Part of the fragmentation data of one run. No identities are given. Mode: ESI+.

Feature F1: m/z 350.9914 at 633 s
73.956 4
82.090 3
88.094 3
104.992 100
105.997 5
145.017 3
184.892 16
184.983 3
186.888 3
186.998 93
188.007 8
203.118 3
269.004 28
349.188 3

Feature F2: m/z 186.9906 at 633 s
104.992 100
105.996 8
132.078 11
133.090 7
134.074 8
155.071 9
156.080 7
160.096 10
160.114 16
170.096 8
171.105 13
172.108 9
173.110 7
175.128 9

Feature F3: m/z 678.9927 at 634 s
104.993 9
186.999 60
266.899 6
269.004 100
270.007 11
351.005 10
433.009 9
495.271 10
515.009 4
551.337 6
552.339 6
607.407 11
640.461 4
663.465 7

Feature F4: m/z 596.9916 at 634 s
104.993 30
184.890 3
185.890 2
186.998 91
188.001 6
266.894 5
266.990 2
269.003 100
270.006 10
271.009 3
349.891 3
351.006 4
430.907 4
433.000 3

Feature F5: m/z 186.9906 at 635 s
104.992 100
107.012 10
131.063 12
146.087 12
156.080 12
159.092 12
160.101 11
160.118 15
160.136 13
170.096 13
171.102 35
172.109 12
174.113 20
185.116 11

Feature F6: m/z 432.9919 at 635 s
45.028 1
59.896 1
104.992 77
105.995 3
123.002 1
159.103 1
184.893 3
186.998 100
188.002 9
189.006 3
266.893 2
269.002 21
270.004 3
271.004 2

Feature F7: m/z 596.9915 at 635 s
104.992 23
106.993 2
184.890 4
186.998 100
188.003 7
266.896 5
267.894 1
269.003 86
270.006 8
271.007 3
348.902 2
349.892 1
351.007 2
433.012 2

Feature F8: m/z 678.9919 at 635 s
104.992 7
186.998 58
188.001 4
269.003 100
270.007 11
348.900 6
351.008 6
433.010 11
434.008 2
495.270 3
551.330 5
552.349 2
607.402 2
664.459 2

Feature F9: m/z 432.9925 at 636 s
104.993 100
105.995 3
106.991 1
184.891 2
184.983 1
186.999 96
188.001 4
189.002 2
266.894 1
269.003 22
270.006 1

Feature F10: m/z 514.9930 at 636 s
104.993 35
184.893 2
186.998 100
188.003 5
189.004 3
269.002 58
270.006 6
351.003 1

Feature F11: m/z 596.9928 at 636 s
104.992 32
105.997 2
184.888 2
186.998 100
188.003 5
189.005 1
266.898 3
269.003 83
270.005 9
271.008 2
348.898 3
351.006 2
433.015 2
434.015 1

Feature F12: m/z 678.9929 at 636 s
104.993 11
184.891 2
186.998 41
188.001 3
266.893 2
269.003 100
270.006 6
271.006 2
272.016 1
348.899 3
351.004 5
433.011 9
434.010 1
551.345 2

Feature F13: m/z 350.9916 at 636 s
95.044 1
104.863 1
104.993 100
105.995 3
184.893 6
186.998 89
188.001 3
189.002 1
202.897 1
269.003 21
270.003 3

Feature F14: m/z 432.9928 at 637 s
104.993 100
105.995 5
106.996 2
184.892 1
185.889 1
186.998 99
188.001 4
189.000 2
205.014 2
266.903 1
269.004 24
270.005 1

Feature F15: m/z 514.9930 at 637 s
104.992 40
105.993 2
184.890 3
186.998 100
188.001 7
189.002 2
269.003 46
270.005 6

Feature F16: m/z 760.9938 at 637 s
104.992 5
186.998 37
188.001 3
189.002 1
266.898 2
269.003 100
270.006 5
348.899 2
351.005 6
430.903 1
433.009 17
434.013 1
515.013 5
516.016 1

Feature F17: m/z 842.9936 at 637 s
104.992 4
186.998 24
269.003 100
270.007 7
271.006 3
349.905 2
351.007 10
430.909 2
433.010 34
434.018 5
435.012 2
515.012 19
516.016 3
597.015 2

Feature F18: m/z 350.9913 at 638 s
104.993 100
105.997 4
184.893 2
185.892 1
186.998 81
188.001 2
269.004 15
270.003 1

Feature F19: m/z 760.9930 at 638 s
104.992 5
186.997 36
188.003 2
269.003 100
270.005 7
271.007 2
348.893 2
351.006 7
433.011 25
434.012 2
512.920 2
515.012 7

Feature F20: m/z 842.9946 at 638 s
104.992 3
186.998 23
269.003 100
270.003 8
348.899 2
351.007 12
430.903 2
433.009 30
434.010 3
515.013 17
516.014 3
517.018 2
597.014 2
685.441 2

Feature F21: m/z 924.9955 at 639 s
104.992 5
186.998 21
188.001 3
269.003 100
270.005 8
348.895 4
351.005 13
352.007 2
433.009 56
434.015 6
515.013 35
516.018 3
597.015 6
679.023 6

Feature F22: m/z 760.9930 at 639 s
104.992 7
186.997 44
188.999 1
266.899 2
269.003 100
270.005 8
271.005 2
348.904 2
349.900 1
351.006 7
430.904 1
433.008 19
434.010 3
515.013 5

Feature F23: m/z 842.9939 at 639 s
104.991 4
186.998 25
187.998 2
269.002 100
270.005 8
271.008 4
351.006 10
352.007 2
433.008 34
434.010 4
435.013 2
515.012 10
516.016 5
597.014 3

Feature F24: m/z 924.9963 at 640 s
104.995 3
186.997 15
188.001 4
269.002 100
270.005 6
271.002 4
351.005 12
433.010 52
434.008 4
512.910 3
515.013 26
516.019 6
597.015 8
679.015 4

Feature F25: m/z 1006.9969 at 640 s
186.996 24
254.997 6
269.002 100
270.002 7
348.913 8
351.006 28
352.011 8
433.007 85
434.009 10
515.014 80
516.009 13
517.019 10
597.019 20
679.025 12

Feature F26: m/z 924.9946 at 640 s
104.992 6
186.997 19
269.001 100
270.004 7
348.897 2
351.005 10
418.987 2
433.010 37
434.005 3
515.010 22
516.021 7
594.909 3
597.016 3
679.019 2

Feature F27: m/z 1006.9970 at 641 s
186.999 13
254.984 7
269.002 100
270.007 8
351.004 26
364.957 7
430.899 12
433.009 73
435.006 7
515.010 68
516.009 15
597.015 16
598.026 8
679.015 16

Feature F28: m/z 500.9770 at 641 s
65.914 8
104.991 65
105.995 15
172.982 24
186.996 100
187.998 19
254.984 26
262.980 12
266.906 8
269.002 32
271.798 8
274.935 8
326.184 8
420.983 8

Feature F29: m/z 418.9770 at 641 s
104.992 71
172.981 40
173.025 14
175.031 18
184.894 13
186.998 100
188.001 10
199.000 11
217.042 9
254.979 14
255.961 13
352.697 14
417.241 11
417.302 10

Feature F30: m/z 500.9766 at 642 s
104.992 26
172.980 16
180.980 20
186.996 100
187.998 13
188.999 9
255.093 9
255.996 9
269.000 11
338.915 9
338.968 10
352.177 9
356.984 12
486.906 9

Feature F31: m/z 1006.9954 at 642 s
186.998 20
228.982 21
269.000 93
270.002 31
344.989 20
351.004 18
352.002 18
433.006 100
512.908 17
515.012 40
516.010 19
598.024 18
679.009 16
761.016 27

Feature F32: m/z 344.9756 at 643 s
75.085 9
104.992 100
105.995 17
121.962 8
170.029 9
180.979 15
198.990 10
214.155 10
260.963 11
262.984 55
263.988 13
286.174 10
311.269 11
315.207 11

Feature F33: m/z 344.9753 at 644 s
55.938 10
104.990 100
105.998 26
163.133 11
178.106 14
180.981 52
211.111 11
217.126 11
243.023 10
262.983 26
263.985 12
264.011 10
278.910 12
289.971 10

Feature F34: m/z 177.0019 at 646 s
98.974 100
98.996 11
116.967 14
123.886 10
126.969 15
131.057 18
132.070 18
132.962 11
134.984 9
141.072 10
146.080 10
157.972 15
173.104 11
175.120 20

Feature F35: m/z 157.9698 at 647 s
95.022 11
98.973 100
99.984 11
112.064 11
114.946 14
115.965 8
116.983 9
126.964 8
132.962 10
134.991 8
143.959 11
144.958 9
149.122 10
150.966 16

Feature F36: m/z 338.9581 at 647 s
83.118 11
98.974 44
123.091 11
172.944 22
191.885 12
197.895 12
200.128 12
214.956 33
232.964 20
256.967 100
257.965 13
274.977 81
292.988 44
322.345 11

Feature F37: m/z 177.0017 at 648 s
92.899 13
98.974 100
99.982 19
102.954 14
116.984 20
124.896 15
126.964 31
131.060 24
132.067 24
134.098 13
134.960 25
145.120 15
154.969 17
175.127 33

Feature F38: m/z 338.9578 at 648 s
98.974 52
105.074 12
172.946 20
185.878 13
214.955 15
237.879 11
240.942 11
256.966 100
260.000 11
260.956 11
274.975 29
276.974 15
292.983 36
318.928 12

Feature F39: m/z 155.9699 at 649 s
98.975 100
113.961 21
114.947 13
116.983 15
117.961 7
124.090 7
126.966 9
131.976 9
132.960 32
134.957 8
134.995 7
142.896 8
142.957 8
150.980 9

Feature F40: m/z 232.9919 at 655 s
113.961 24
114.945 32
130.967 21
131.951 48
131.974 81
132.957 100
141.969 27
142.954 52
149.962 25
149.985 26
150.968 23
172.980 25
173.982 28
190.985 31

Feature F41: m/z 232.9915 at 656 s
98.976 15
113.963 46
114.948 28
130.965 21
131.950 38
131.973 80
132.959 100
142.954 26
148.975 27
150.968 16
172.976 20
173.987 33
190.986 15
191.975 21

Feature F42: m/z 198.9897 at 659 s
98.974 81
114.948 27
126.966 11
128.964 14
132.958 100
133.964 13
134.960 13
136.953 14
142.954 52
144.956 14
150.972 18
155.973 23
157.974 32
158.966 11

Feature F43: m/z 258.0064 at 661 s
98.971 58
111.979 55
114.943 22
131.945 22
132.953 100
142.949 38
150.964 51
155.971 27
158.931 28
173.956 27
173.981 25
174.956 20
191.968 26
209.979 22

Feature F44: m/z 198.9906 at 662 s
98.972 50
111.979 21
114.941 36
116.952 13
116.967 14
125.961 12
126.967 14
132.953 100
142.948 53
150.962 28
152.964 22
155.968 28
156.973 15
157.969 14

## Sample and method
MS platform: impact
Material: sea spray aerosol
Method: injection 10 uL
Extract: aerosol headspace collection
Title: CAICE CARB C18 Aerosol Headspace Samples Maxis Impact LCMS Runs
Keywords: CAICE
